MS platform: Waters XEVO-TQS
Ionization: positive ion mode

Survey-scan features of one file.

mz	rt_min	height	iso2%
145.131	7.80	1.5e7	-
344.038	7.80	1.4e7	-
446.077	7.80	1.4e7	-
144.683	7.80	1.3e7	-
343.590	7.81	1.4e7	-
446.333	7.81	1.3e7	-
235.528	7.81	1.3e7	-
751.146	7.83	1.6e7	-
710.310	7.83	1.2e7	-
577.748	7.85	1.6e7	-
710.246	7.85	1.5e7	-
343.846	7.85	1.4e7	-
710.438	7.85	1.3e7	-
622.554	7.85	1.2e7	-
326.433	7.87	1.5e7	-
343.718	7.90	1.4e7	-
709.925	7.90	1.4e7	-
326.369	7.92	1.5e7	-
402.163	7.92	1.3e7	-
359.594	7.94	1.5e7	-
622.490	7.94	1.4e7	-
144.747	7.94	1.4e7	-
240.330	7.96	1.5e7	-
326.626	7.96	1.5e7	-
665.888	7.96	1.5e7	-
322.721	7.96	1.4e7	-
326.305	7.96	1.3e7	-
387.952	7.97	1.4e7	-
180.663	7.97	1.3e7	-
233.480	7.97	1.1e7	-
145.067	7.99	1.5e7	-
490.501	7.99	1.2e7	-
322.528	7.99	1.2e7	-
326.561	8.01	1.6e7	-
343.974	8.01	1.5e7	-
402.035	8.01	1.2e7	-
402.227	8.03	1.4e7	-
665.760	8.03	1.4e7	-
162.289	8.04	1.5e7	-
326.882	8.04	1.4e7	-
685.859	8.04	1.3e7	-
709.798	8.04	1.2e7	-
665.824	8.06	1.5e7	-
666.464	8.06	1.4e7	-
666.400	8.06	1.4e7	-
322.592	8.06	1.4e7	-
240.394	8.06	1.3e7	-
325.089	8.06	1.2e7	-
685.539	8.08	1.2e7	-
534.541	8.10	1.3e7	-
149.932	8.11	1.3e7	-
686.115	8.11	1.2e7	-
145.195	8.13	1.3e7	-
327.010	8.13	1.2e7	-
577.684	8.15	1.4e7	-
161.584	8.15	1.4e7	-
754.026	8.15	1.3e7	-
253.261	8.17	1.6e7	-
324.449	8.17	1.5e7	-
322.849	8.17	1.5e7	-
322.785	8.17	1.5e7	-
322.913	8.17	1.4e7	-
754.282	8.17	1.4e7	-
709.862	8.17	1.4e7	-
343.910	8.17	1.3e7	-
236.168	8.17	1.3e7	-
710.054	8.18	1.6e7	-
710.374	8.18	1.5e7	-
144.683	8.18	1.4e7	-
322.656	8.18	1.3e7	-
324.385	8.18	1.3e7	-
445.821	8.18	1.3e7	-
753.834	8.20	1.2e7	-
446.269	8.24	1.5e7	-
252.365	8.24	1.2e7	-
145.003	8.25	1.5e7	-
445.885	8.25	1.4e7	-
751.210	8.25	1.3e7	-
446.397	8.25	1.3e7	-
753.898	8.25	1.2e7	-
233.544	8.27	1.6e7	-
326.369	8.27	1.3e7	-
402.099	8.27	1.2e7	-
754.090	8.29	1.3e7	-
402.163	8.29	1.3e7	-
322.977	8.31	1.3e7	-
343.590	8.31	1.1e7	-
150.060	8.34	1.6e7	-
709.990	8.34	1.5e7	-
388.400	8.34	1.3e7	-
709.733	8.34	1.0e7	-
144.875	8.36	1.6e7	-
327.074	8.36	1.0e7	-
578.516	8.38	1.5e7	-
578.580	8.38	1.4e7	-
798.447	8.38	1.3e7	-
150.189	8.40	1.6e7	-
144.939	8.40	1.5e7	-
144.619	8.40	1.2e7	-
487.557	8.40	1.1e7	-
235.656	8.41	1.6e7	-
710.310	8.41	1.4e7	-
486.981	8.41	1.0e7	-
710.438	8.43	1.3e7	-
446.013	8.45	1.6e7	-
665.952	8.45	1.6e7	-
445.949	8.45	1.5e7	-
534.541	8.45	1.3e7	-
754.346	8.45	1.3e7	-
324.385	8.45	1.2e7	-
402.227	8.47	1.4e7	-
180.663	8.47	1.3e7	-
234.120	8.48	1.6e7	-
179.382	8.48	1.1e7	-
490.501	8.50	1.2e7	-
343.654	8.50	9.2e6	-
149.996	8.52	1.5e7	-
150.317	8.52	1.5e7	-
759.403	8.52	1.2e7	-
798.063	8.52	1.2e7	-
270.290	8.52	1.1e7	-
117.729	8.54	1.3e7	-
487.493	8.54	1.0e7	-
387.952	8.55	1.1e7	-
490.437	8.57	1.4e7	-
322.592	8.57	1.2e7	-
446.397	8.57	1.1e7	-
486.981	8.57	1.0e7	-
235.464	8.59	1.3e7	-
240.458	8.59	1.1e7	-
235.592	8.61	1.4e7	-
359.594	8.61	1.4e7	-
239.946	8.61	1.2e7	-
343.910	8.61	1.1e7	-
149.932	8.63	1.6e7	-
445.757	8.63	1.2e7	-
621.722	8.64	1.5e7	-
180.727	8.64	1.4e7	-
798.383	8.64	1.2e7	-
798.127	8.64	1.2e7	-
327.074	8.64	9.3e6	-
754.410	8.66	1.2e7	-
622.618	8.66	9.7e6	-
797.999	8.68	1.2e7	-
665.696	8.68	1.1e7	-
402.035	8.71	1.3e7	-
798.191	8.71	1.2e7	-
326.882	8.73	1.2e7	-
334.692	8.73	1.1e7	-
797.935	8.73	1.0e7	-
709.733	8.73	9.6e6	-
267.410	8.75	1.0e7	-
181.239	8.77	1.5e7	-
446.333	8.77	1.3e7	-
798.319	8.77	1.1e7	-
180.919	8.78	1.6e7	-
534.477	8.78	1.6e7	-
753.898	8.78	1.5e7	-
753.770	8.78	1.0e7	-
533.709	8.80	1.5e7	-
402.099	8.80	1.4e7	-
515.402	8.80	9.6e6	-
180.855	8.82	1.6e7	-
180.599	8.82	1.2e7	-
326.690	8.82	1.1e7	-
164.017	8.82	1.0e7	-
621.658	8.82	1.0e7	-
533.773	8.84	1.6e7	-
445.821	8.84	1.2e7	-
759.403	8.84	1.1e7	-
240.458	8.84	1.0e7	-
325.089	8.84	9.5e6	-
622.554	8.85	1.4e7	-
798.447	8.85	1.2e7	-
797.999	8.85	1.2e7	-
534.605	8.85	9.8e6	-
622.490	8.87	1.6e7	-
149.804	8.87	1.5e7	-
149.740	8.89	1.4e7	-
489.669	8.89	1.1e7	-
150.381	8.89	9.9e6	-
489.733	8.91	1.4e7	-
239.946	8.93	1.2e7	-
798.255	8.93	1.2e7	-
387.888	8.93	1.0e7	-
489.797	8.96	1.6e7	-
621.786	9.01	1.5e7	-
446.205	9.03	1.5e7	-
750.698	9.03	1.2e7	-
710.182	9.05	1.5e7	-
234.184	9.08	1.4e7	-
326.433	9.10	1.4e7	-
326.690	9.10	1.4e7	-
322.721	9.12	1.4e7	-
322.592	9.12	1.3e7	-
322.785	9.14	1.4e7	-
240.074	9.14	1.4e7	-
324.385	9.14	1.3e7	-
343.974	9.17	1.4e7	-
322.656	9.17	1.3e7	-
611.289	9.19	1.6e7	-
334.692	9.19	1.3e7	-
750.890	9.21	1.6e7	-
387.952	9.21	1.5e7	-
611.737	9.23	1.5e7	-
269.458	9.65	1.6e7	-
358.953	9.65	1.5e7	-
358.441	9.65	1.4e7	-
388.592	9.72	1.5e7	-
571.667	9.72	1.5e7	-
798.831	9.72	1.3e7	-
762.091	9.74	1.3e7	-
761.899	9.82	1.4e7	-
798.895	9.82	1.3e7	-
687.459	9.91	1.5e7	-
362.730	9.97	1.4e7	-
687.971	10.02	1.5e7	-
613.209	10.04	1.5e7	-
687.395	10.09	1.6e7	-
541.902	10.09	1.5e7	-
796.655	10.16	1.6e7	-
822.257	10.28	1.6e7	-
761.259	10.44	1.6e7	-
824.497	10.55	1.5e7	-
542.606	10.57	1.6e7	-
687.331	10.64	1.5e7	-
268.370	10.67	1.5e7	-
268.242	10.71	1.6e7	-
326.177	10.83	1.4e7	-
834.866	10.94	1.6e7	-
326.433	10.99	1.6e7	-
687.331	11.04	1.6e7	-
834.674	11.04	1.6e7	-
326.305	11.04	1.4e7	-
761.131	11.08	1.5e7	-
541.902	11.11	1.6e7	-
402.419	11.11	1.6e7	-
326.369	11.11	1.5e7	-
334.756	11.13	1.6e7	-
613.337	11.17	1.4e7	-
609.305	11.20	1.5e7	-
834.738	11.20	1.5e7	-
387.760	11.24	1.4e7	-
326.241	11.25	1.4e7	-
326.049	11.25	1.4e7	-
402.419	11.29	1.4e7	-
326.113	11.31	1.5e7	-
541.902	11.34	1.3e7	-
268.306	11.39	1.4e7	-
613.273	11.39	1.4e7	-
402.163	11.41	1.5e7	-
460.543	11.41	1.5e7	-
402.099	11.43	1.6e7	-
570.771	11.45	1.5e7	-
326.305	11.47	1.4e7	-
326.177	11.50	1.4e7	-
487.941	11.50	1.4e7	-
538.254	11.54	1.4e7	-
402.483	11.54	1.4e7	-
268.370	11.54	1.4e7	-
326.241	11.59	1.5e7	-
268.114	11.61	1.4e7	-
570.003	11.62	1.4e7	-
570.771	11.62	1.4e7	-
326.498	11.62	1.3e7	-
326.113	11.68	1.4e7	-
834.546	11.69	1.4e7	-
834.802	11.69	1.2e7	-
609.305	11.71	1.5e7	-
516.746	11.71	1.4e7	-
402.099	11.71	1.4e7	-
268.370	11.75	1.3e7	-
537.613	11.78	1.4e7	-
761.003	11.78	1.4e7	-
401.971	11.84	1.5e7	-
487.941	11.84	1.4e7	-
542.606	11.84	1.3e7	-
326.177	11.85	1.6e7	-
687.203	11.85	1.5e7	-
268.114	11.85	1.3e7	-
268.434	11.89	1.3e7	-
488.005	11.92	1.4e7	-
570.835	11.92	1.3e7	-
516.746	11.94	1.5e7	-
326.049	11.96	1.3e7	-
537.421	11.98	1.5e7	-
537.869	11.98	1.4e7	-
267.986	11.98	1.3e7	-
239.754	12.03	1.5e7	-
402.035	12.05	1.6e7	-
402.419	12.05	1.5e7	-
334.756	12.05	1.4e7	-
326.498	12.06	1.3e7	-
326.561	12.06	1.2e7	-
402.548	12.14	1.2e7	-
267.986	12.15	1.5e7	-
760.875	12.15	1.3e7	-
485.700	12.19	1.6e7	-
834.546	12.26	1.3e7	-
687.203	12.29	1.4e7	-
760.747	12.29	1.3e7	-
687.267	12.33	1.3e7	-
542.606	12.35	1.6e7	-
761.067	12.38	1.4e7	-
761.003	12.42	1.5e7	-
612.953	12.42	1.3e7	-
760.619	12.45	1.4e7	-
268.178	12.45	1.4e7	-
401.971	12.45	1.3e7	-
760.683	12.51	1.6e7	-
570.003	12.51	1.4e7	-
485.700	12.51	1.3e7	-
613.017	12.54	1.3e7	-
488.005	12.59	1.4e7	-
460.672	12.59	1.3e7	-
268.050	12.63	1.6e7	-
326.498	12.63	1.5e7	-
267.986	12.63	1.4e7	-
834.674	12.63	1.2e7	-
488.389	12.65	1.2e7	-
570.771	12.66	1.3e7	-
571.219	12.66	1.2e7	-
569.939	12.68	1.4e7	-
326.113	12.70	1.5e7	-
402.483	12.70	1.3e7	-
761.067	12.72	1.6e7	-
687.203	12.72	1.3e7	-
326.561	12.75	1.4e7	-
612.825	12.77	1.4e7	-
536.973	12.81	1.3e7	-
326.049	12.82	1.5e7	-
834.546	12.82	1.4e7	-
542.670	12.82	1.3e7	-
612.569	12.84	1.2e7	-
402.035	12.89	1.6e7	-
402.483	12.89	1.4e7	-
570.003	12.91	1.5e7	-
760.939	12.91	1.3e7	-
331.555	12.93	1.5e7	-
488.005	12.95	1.3e7	-
761.067	12.98	1.4e7	-
488.389	12.98	1.3e7	-
760.875	13.04	1.4e7	-
571.283	13.04	1.3e7	-
181.111	13.05	1.5e7	-
536.845	13.05	1.2e7	-
326.049	13.11	1.4e7	-
180.855	13.11	1.4e7	-
268.498	13.11	1.3e7	-
488.261	13.14	1.4e7	-
268.242	13.16	1.6e7	-
542.606	13.16	1.6e7	-
612.441	13.16	1.5e7	-
612.505	13.18	1.4e7	-
542.670	13.18	1.4e7	-
761.003	13.18	1.3e7	-
687.203	13.19	1.3e7	-
570.771	13.21	1.5e7	-
402.548	13.21	1.3e7	-
516.746	13.23	1.3e7	-
180.983	13.28	1.4e7	-
268.434	13.32	1.4e7	-
760.939	13.32	1.3e7	-
362.794	13.32	1.2e7	-
349.159	13.33	1.3e7	-
401.971	13.35	1.4e7	-
761.067	13.35	1.2e7	-
402.483	13.37	1.6e7	-
457.663	13.37	1.5e7	-
181.175	13.37	1.4e7	-
349.223	13.39	1.2e7	-
240.586	13.41	1.4e7	-
268.370	13.42	1.6e7	-
542.670	13.42	1.3e7	-
834.866	13.42	1.3e7	-
331.555	13.42	1.2e7	-
761.131	13.44	1.2e7	-
326.049	13.46	1.4e7	-
326.561	13.46	1.4e7	-
402.548	13.48	1.2e7	-
687.203	13.49	1.4e7	-
834.930	13.49	1.3e7	-
180.855	13.53	1.5e7	-
570.771	13.53	1.4e7	-
760.939	13.55	1.5e7	-
362.794	13.55	1.3e7	-
488.069	13.56	1.3e7	-
761.003	13.58	1.5e7	-
326.626	13.60	1.2e7	-
570.003	13.62	1.6e7	-
687.075	13.62	1.5e7	-
542.670	13.62	1.4e7	-
460.672	13.63	1.4e7	-
305.692	13.65	1.2e7	-
349.159	13.67	1.3e7	-
268.434	13.71	1.5e7	-
349.287	13.71	1.2e7	-
612.441	13.72	1.5e7	-
570.835	13.72	1.2e7	-
831.346	13.74	1.3e7	-
